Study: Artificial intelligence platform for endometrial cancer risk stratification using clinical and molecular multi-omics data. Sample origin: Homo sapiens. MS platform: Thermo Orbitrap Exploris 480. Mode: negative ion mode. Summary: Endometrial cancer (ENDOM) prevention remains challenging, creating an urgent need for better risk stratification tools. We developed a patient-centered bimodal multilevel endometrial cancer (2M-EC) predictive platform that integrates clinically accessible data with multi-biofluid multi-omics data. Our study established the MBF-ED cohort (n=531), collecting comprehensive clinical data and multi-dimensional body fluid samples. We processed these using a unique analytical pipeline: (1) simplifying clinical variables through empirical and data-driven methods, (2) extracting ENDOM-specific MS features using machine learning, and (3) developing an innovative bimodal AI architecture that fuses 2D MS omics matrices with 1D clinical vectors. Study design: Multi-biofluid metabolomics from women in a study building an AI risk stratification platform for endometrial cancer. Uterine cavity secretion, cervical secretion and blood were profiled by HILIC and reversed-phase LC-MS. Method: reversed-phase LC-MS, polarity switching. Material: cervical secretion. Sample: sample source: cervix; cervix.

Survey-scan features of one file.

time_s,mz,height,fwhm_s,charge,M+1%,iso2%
537,595.288,5.6e6,5,1,34,-
537,89.024,4.5e6,11,-,-,-
537,514.386,3.8e6,4,1,24,-
537,327.233,1.1e8,3,1,23,3
537,291.200,6.1e7,14,1,16,-
537,488.314,5.2e6,3,1,35,-
537,283.243,3.9e6,3,-,-,-
539,819.548,9.4e6,62,1,49,17
539,223.028,9.0e6,3,-,-,-
539,239.060,3.7e6,3,-,-,-
539,351.185,1.1e7,3,1,25,8
540,100.934,4.9e7,7,-,-,-
540,582.377,2.3e7,4,1,30,7
540,307.228,9.9e6,3,1,19,-
541,508.340,2.4e7,4,1,26,5
541,750.566,5.2e6,3,1,57,-
541,585.352,4.6e6,4,1,35,-
541,227.201,7.6e8,3,1,15,1
541,301.217,1.6e7,4,1,21,-
541,984.762,6.5e6,4,1,61,27
543,115.076,9.2e6,5,-,-,-
543,271.228,3.0e7,4,1,16,-
543,134.895,7.8e6,17,-,-,-
543,507.273,4.5e6,4,1,30,-
543,450.299,4.0e6,4,1,21,-
544,303.233,7.5e8,3,1,22,2
544,1060.793,5.2e6,3,1,77,21
545,100.934,8.6e7,5,-,-,-
545,480.309,7.7e7,4,1,28,4
545,115.921,3.9e7,12,-,-,-
545,116.928,2.6e7,8,-,-,-
545,546.283,3.8e6,5,1,24,-
546,325.184,8.8e8,5,1,20,4
546,293.179,3.7e8,4,1,14,4
546,329.248,3.6e7,3,1,23,3
546,132.923,7.1e6,15,-,-,-
546,183.012,5.2e6,6,1,12,-
546,116.921,4.7e6,20,-,-,-
546,280.264,4.5e6,3,-,-,-
546,722.512,4.2e6,10,1,48,-
546,1082.745,4.0e6,7,1,78,31
546,506.325,4.0e6,3,-,-,-
547,101.934,1.0e7,18,-,-,-
547,98.939,4.7e6,15,-,-,-
547,433.236,4.0e6,7,-,-,-
548,485.282,2.5e8,4,1,31,5
548,253.217,2.3e8,6,1,17,1
548,115.921,3.6e7,6,-,-,-
550,279.233,1.6e9,3,1,20,2
550,1036.794,6.6e6,4,1,65,23
551,83.025,1.4e7,16,-,-,-
551,269.212,4.6e6,5,1,26,-
552,305.215,8.3e7,11,1,18,4
553,329.248,1.6e7,3,1,24,-
553,115.076,9.3e6,17,-,-,-
553,242.176,4.9e6,3,-,-,-
554,83.025,1.7e7,3,-,-,-
555,241.217,3.0e8,3,1,17,1
555,89.024,5.3e6,19,-,-,-
556,305.248,1.7e8,3,1,22,3
556,571.288,9.3e6,5,1,35,10
556,845.564,5.0e6,19,1,45,19
557,464.314,5.1e7,3,1,26,-
557,267.233,4.7e7,5,1,17,2
557,268.228,9.9e6,3,-,-,-
557,537.416,7.3e6,4,1,29,-
557,98.939,4.7e6,6,-,-,-
557,490.330,4.4e6,3,1,31,-
558,337.205,1.4e8,4,1,18,-
559,445.332,7.5e6,9,1,31,-
559,339.200,7.6e8,5,1,21,4
559,522.283,6.3e7,5,1,24,6
559,83.025,1.9e7,6,1,5,-
559,435.252,1.1e7,5,1,25,-
559,597.304,7.1e6,5,1,36,9
559,466.330,6.2e6,3,1,24,-
559,116.921,5.3e6,5,-,-,-
559,362.237,4.7e6,4,1,21,-
560,116.928,2.6e7,5,-,-,-
560,417.210,4.6e6,9,-,-,-
560,467.374,4.2e6,5,1,33,-
561,331.264,1.1e8,3,1,25,3
561,303.200,7.8e6,5,1,18,-
561,483.273,4.9e6,5,1,25,-
562,381.231,9.0e7,4,1,21,3
562,557.336,5.8e6,3,1,26,5
563,473.282,1.2e8,3,1,30,6
563,425.257,4.6e7,4,1,24,3
563,469.284,2.2e7,3,1,23,4
563,513.310,1.0e7,4,1,29,7
564,319.231,5.4e7,9,-,-,-
564,509.288,1.2e7,4,1,24,-
565,83.025,2.1e7,8,-,-,-
565,399.268,1.5e7,3,1,27,-
565,342.247,4.5e7,5,1,20,4
565,160.893,3.9e6,96,-,-,-
566,320.234,1.1e7,6,1,9,-
567,255.233,2.9e9,3,1,18,2
567,511.473,8.7e6,3,1,34,-
567,1012.793,6.2e6,4,1,57,23
567,459.327,4.9e6,3,1,38,-
567,533.454,4.3e6,3,-,-,-
567,117.929,3.9e6,10,-,-,-
567,115.921,5.1e7,21,-,-,-
567,116.928,3.2e7,12,-,-,-
567,370.242,1.7e7,5,1,25,-
567,99.926,6.7e6,30,-,-,-
567,116.921,6.5e6,13,-,-,-
567,98.939,6.0e6,13,-,-,-
568,102.932,4.0e6,9,-,-,-
569,281.248,9.3e8,3,1,19,2
569,299.259,7.4e6,5,1,16,-
569,391.225,3.7e6,4,1,17,-
570,384.257,8.1e6,3,1,28,-
570,162.893,6.7e6,95,-,-,-
570,353.215,6.3e6,5,1,25,-
571,307.264,7.4e7,3,1,22,2
571,139.007,1.6e7,29,-,-,-
572,321.210,3.1e7,4,1,19,4
572,399.268,1.4e7,4,1,18,-
572,365.281,3.7e6,4,1,19,-
572,83.025,2.1e7,7,-,-,-
573,248.080,1.0e7,27,-,-,-
573,816.575,4.5e6,9,1,44,-
574,115.076,6.4e6,18,-,-,-
574,593.478,5.5e6,11,1,42,-
574,333.280,5.4e6,5,1,24,-
575,829.571,3.8e6,9,1,52,16
577,116.928,3.0e7,9,-,-,-
577,297.243,1.2e7,3,1,14,-
577,309.243,5.1e6,3,1,21,-
577,833.518,4.6e6,9,1,49,12
578,269.248,2.0e8,3,1,18,2
578,359.295,6.3e6,3,1,26,-
578,295.264,1.0e7,3,1,17,16
578,296.259,7.7e6,3,1,21,-
578,99.926,6.8e6,9,-,-,-
578,480.309,3.7e6,4,1,16,-
579,83.025,2.2e7,19,-,-,-
579,518.362,4.5e6,4,1,26,-
579,102.932,3.7e6,13,-,-,-
580,599.320,5.0e7,4,1,30,7
580,375.230,1.6e7,5,1,23,3
580,365.237,9.6e6,4,1,20,-
580,356.263,3.9e6,8,1,25,-
582,524.299,2.1e7,5,1,26,5
582,390.268,1.6e7,3,1,24,3
582,99.926,7.1e6,7,-,-,-
582,230.062,5.2e6,55,-,-,-
582,437.267,3.8e6,5,1,25,-
583,224.062,6.6e6,58,-,-,-
583,238.077,5.3e6,56,-,-,-
583,409.262,4.8e6,4,1,23,-
584,868.607,7.9e6,7,1,50,15
584,595.494,4.0e6,7,1,40,10
584,871.581,1.5e7,10,1,54,16
584,427.300,1.3e7,3,1,25,4
584,511.304,6.9e6,4,1,23,6
584,794.570,4.6e6,8,1,48,12
585,367.358,6.9e6,5,1,29,5
585,409.311,4.9e6,3,1,36,-
588,101.934,1.4e7,26,-,-,-
588,309.280,3.6e7,4,1,22,3
588,398.273,1.5e7,5,1,28,3
589,283.264,1.4e9,4,1,20,2
589,139.007,2.1e7,73,1,4,-
589,98.939,6.3e6,20,-,-,-
589,567.536,5.1e6,3,1,35,-
589,167.002,3.9e6,92,-,-,-
590,116.928,3.1e7,26,-,-,-
590,161.914,9.1e6,11,-,-,-
590,134.895,7.7e6,11,-,-,-
590,335.295,4.7e6,3,1,29,-
591,419.257,5.1e6,4,1,23,-
591,349.242,4.5e6,4,1,16,-
591,451.283,4.0e6,4,1,24,-
592,412.289,6.6e6,4,1,25,-
592,427.300,1.1e7,3,1,24,-
595,100.934,1.3e8,62,-,-,-
595,158.975,7.4e7,103,-,-,-
595,370.278,2.6e7,7,1,24,4
595,132.923,1.1e7,95,-,-,-
595,102.932,4.0e6,5,-,-,-
595,156.981,3.7e6,95,-,-,-
596,115.921,6.4e7,35,-,-,-
596,101.934,1.7e7,19,1,6,-
596,99.926,9.0e6,24,-,-,-
596,159.976,8.2e6,102,-,-,-
596,116.921,7.4e6,22,-,-,-
596,98.939,6.8e6,9,-,-,-
596,96.960,3.7e6,5,-,-,-
598,821.565,1.8e7,9,1,44,13
598,744.554,3.9e6,8,1,45,12
598,818.591,5.4e6,7,1,50,10
598,337.275,5.1e6,4,1,25,-
600,83.025,2.1e7,13,-,-,-
600,297.280,1.4e7,3,1,18,2
601,98.939,5.9e6,5,-,-,-
601,403.262,5.4e6,4,1,21,11
603,770.570,4.4e6,11,1,54,13
